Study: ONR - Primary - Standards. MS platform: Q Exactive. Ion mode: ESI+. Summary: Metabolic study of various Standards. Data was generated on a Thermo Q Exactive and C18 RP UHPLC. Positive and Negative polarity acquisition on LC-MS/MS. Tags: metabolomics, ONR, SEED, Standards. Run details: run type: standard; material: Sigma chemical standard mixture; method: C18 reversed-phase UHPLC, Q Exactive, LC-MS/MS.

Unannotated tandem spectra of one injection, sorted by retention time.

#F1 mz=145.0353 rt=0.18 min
intense (over 50%)	122.0193
moderate (15 to 50%)	121.9662
faint (up to 15%)	60.9869,62.9295,78.9971,84.9599,97.0076,103.9560,104.0087,126.9555

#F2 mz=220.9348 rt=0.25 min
intense (over 50%)	90.9767
moderate (15 to 50%)	84.9599,148.9995,174.9846,187.0265
faint (up to 15%)	148.0158,162.0313,188.0102,198.0005,205.0372

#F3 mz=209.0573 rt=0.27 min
intense (over 50%)	154.0038
moderate (15 to 50%)	209.0571
faint (up to 15%)	84.9599,136.9769,178.0148,185.9286,186.9197,186.9652,192.0299,203.9376

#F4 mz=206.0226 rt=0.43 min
intense (over 50%)	183.0064
moderate (15 to 50%)	184.9857
faint (up to 15%)	116.0533,155.0120,173.0222,175.0024,179.2149,184.0066,206.0219

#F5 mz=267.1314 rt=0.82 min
intense (over 50%)	267.1315
moderate (15 to 50%)	84.9597,136.9045,192.9118,216.8915,244.8859,244.9099,248.9001
faint (up to 15%)	174.9007,220.9052

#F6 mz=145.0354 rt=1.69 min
intense (over 50%)	122.0194
moderate (15 to 50%)	121.9663
faint (up to 15%)	62.9295,78.9973,84.9599,97.0077,103.9557,104.0086,126.9556,145.0356

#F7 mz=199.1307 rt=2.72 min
intense (over 50%)	74.0968,199.1306
moderate (15 to 50%)	100.0755,117.9593,125.0024,128.9509,135.9704
faint (up to 15%)	116.9618,146.9615,176.9808

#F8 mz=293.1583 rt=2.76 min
intense (over 50%)	233.1262,293.1588
faint (up to 15%)	66.9178,85.9109,130.0466,190.1203,199.0119,202.8746,262.8755

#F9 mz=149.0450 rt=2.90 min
intense (over 50%)	149.0450
moderate (15 to 50%)	73.0471,75.0263,89.9399,90.9035,91.0574,93.0369,107.9505,125.9611,130.9666

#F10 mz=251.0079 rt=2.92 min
intense (over 50%)	223.0130,227.0347,241.0235
moderate (15 to 50%)	224.9914,228.0358,229.0325,243.0024
faint (up to 15%)	186.9197,231.0099,251.0076

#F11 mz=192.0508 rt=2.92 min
intense (over 50%)	169.0347
moderate (15 to 50%)	151.0241,168.0556,169.0521
faint (up to 15%)	150.0450,151.0419,152.0239,167.0556,170.0347,171.0317

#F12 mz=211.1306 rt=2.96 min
intense (over 50%)	128.9509,146.9616
moderate (15 to 50%)	188.9210,211.1306
faint (up to 15%)	147.9443,147.9688,164.8548,187.9200,205.9326,206.9304

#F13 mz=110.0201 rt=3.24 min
intense (over 50%)	87.0042
faint (up to 15%)	67.0545,72.9374,77.9990,81.0701,86.0064,88.0042,90.9478,96.0094,97.0095

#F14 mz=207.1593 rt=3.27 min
intense (over 50%)	84.9599
moderate (15 to 50%)	125.9864,143.9969
faint (up to 15%)	102.9703,115.9638,120.9806,149.0600,184.9694,202.9301

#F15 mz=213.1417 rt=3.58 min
intense (over 50%)	131.9300,149.9407,213.1421
moderate (15 to 50%)	129.0479,131.9742,145.0430,173.0010,195.1314
faint (up to 15%)	90.9033,154.9904

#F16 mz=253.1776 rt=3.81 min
intense (over 50%)	253.1777
moderate (15 to 50%)	188.9209
faint (up to 15%)	94.9253,206.9321,228.0655,229.9286

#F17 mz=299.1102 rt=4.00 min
intense (over 50%)	299.1102
faint (up to 15%)	175.0416,182.2214,193.8803,197.8916,211.0609,215.9015,224.8986,253.8824,276.8979

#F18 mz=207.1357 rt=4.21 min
intense (over 50%)	84.9598
moderate (15 to 50%)	102.9702,125.9862,143.9969
faint (up to 15%)	115.9641,120.9807,133.9744,149.0600,162.0075,207.1351

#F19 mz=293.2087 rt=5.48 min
intense (over 50%)	293.2081
faint (up to 15%)	53.7802,57.1750,61.4688,63.4676,65.4818,79.7404,96.1940,177.4995,241.9129

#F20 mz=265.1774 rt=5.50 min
intense (over 50%)	265.1772
moderate (15 to 50%)	208.8829,226.8933
faint (up to 15%)	147.9299

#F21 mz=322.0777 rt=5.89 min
intense (over 50%)	299.0615
faint (up to 15%)	106.9710,237.8690,241.1806,267.0005,281.0501,283.0301,284.0287,297.2943,300.0622

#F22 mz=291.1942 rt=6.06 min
intense (over 50%)	249.1852
moderate (15 to 50%)	226.9236,291.1932
faint (up to 15%)	57.9813,129.8270

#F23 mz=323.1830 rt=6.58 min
intense (over 50%)	323.1818
faint (up to 15%)	122.9538,211.0572,290.1479

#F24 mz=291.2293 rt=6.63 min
intense (over 50%)	291.2295
faint (up to 15%)	57.9921,58.0085,226.9232,268.0605,269.0252,269.0556

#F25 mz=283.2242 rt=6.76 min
intense (over 50%)	283.2254
faint (up to 15%)	50.0256,97.0527,214.0314

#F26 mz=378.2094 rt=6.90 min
intense (over 50%)	337.1824
moderate (15 to 50%)	335.1680,355.1928
faint (up to 15%)	314.8531,331.1375,333.1522,338.1863,353.1771,356.1930,378.2066

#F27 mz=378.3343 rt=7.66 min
intense (over 50%)	378.3351
faint (up to 15%)	76.0529,89.0602,94.0709,187.7794,220.8255,242.1416,314.8539

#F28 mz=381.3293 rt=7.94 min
intense (over 50%)	381.3301
moderate (15 to 50%)	145.0428
faint (up to 15%)	129.0479,247.0239,313.3022,343.2084,365.2982

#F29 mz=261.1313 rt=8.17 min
intense (over 50%)	261.1327
faint (up to 15%)	56.9288,58.0656,93.0074,122.9436,190.1632

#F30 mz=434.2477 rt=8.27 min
intense (over 50%)	329.1774
moderate (15 to 50%)	309.1512,311.1660,347.1881
faint (up to 15%)	307.1352,327.1616,330.1791,348.1900,352.1942,370.2025

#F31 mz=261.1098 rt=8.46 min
intense (over 50%)	261.1095
moderate (15 to 50%)	58.0659,125.1175,241.9682

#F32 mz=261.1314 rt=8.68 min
intense (over 50%)	261.1317
faint (up to 15%)	57.0703,58.0656,62.0279,89.9991,239.0953

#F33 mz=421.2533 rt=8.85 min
intense (over 50%)	357.2082
moderate (15 to 50%)	335.1675,337.1819,339.1972,375.2200
faint (up to 15%)	80.9483,87.9768,146.9815,355.1942,358.2143

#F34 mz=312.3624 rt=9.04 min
intense (over 50%)	312.3621
faint (up to 15%)	57.0705,90.0906,164.9489,297.3470

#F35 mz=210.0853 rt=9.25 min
intense (over 50%)	128.9508,146.9614
moderate (15 to 50%)	117.9598,151.0480,152.0069,168.0770
faint (up to 15%)	88.9685,119.9570,125.0684,150.0661

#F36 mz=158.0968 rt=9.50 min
intense (over 50%)	158.0966
faint (up to 15%)	68.9386,102.0916,117.9597,135.9816

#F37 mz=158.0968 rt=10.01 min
intense (over 50%)	158.0965
faint (up to 15%)	58.9111,73.0162,75.9493,85.0332,89.8843,102.0914,117.9596,128.9715,134.9865

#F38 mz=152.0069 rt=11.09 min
intense (over 50%)	88.0043,97.0096
moderate (15 to 50%)	110.0716,111.0202
faint (up to 15%)	68.0500,89.0023,100.0142,115.9645,124.0869,138.9804

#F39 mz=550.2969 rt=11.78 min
intense (over 50%)	90.9768
moderate (15 to 50%)	158.9640,226.9518
faint (up to 15%)	64.9778,87.9768,275.0175,276.2314,368.9522,416.5060,425.1177

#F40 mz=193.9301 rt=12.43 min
intense (over 50%)	135.0441
moderate (15 to 50%)	58.0656,111.9684,129.9789,188.9246,193.9299
faint (up to 15%)	70.9422,141.9707,170.9143,170.9731
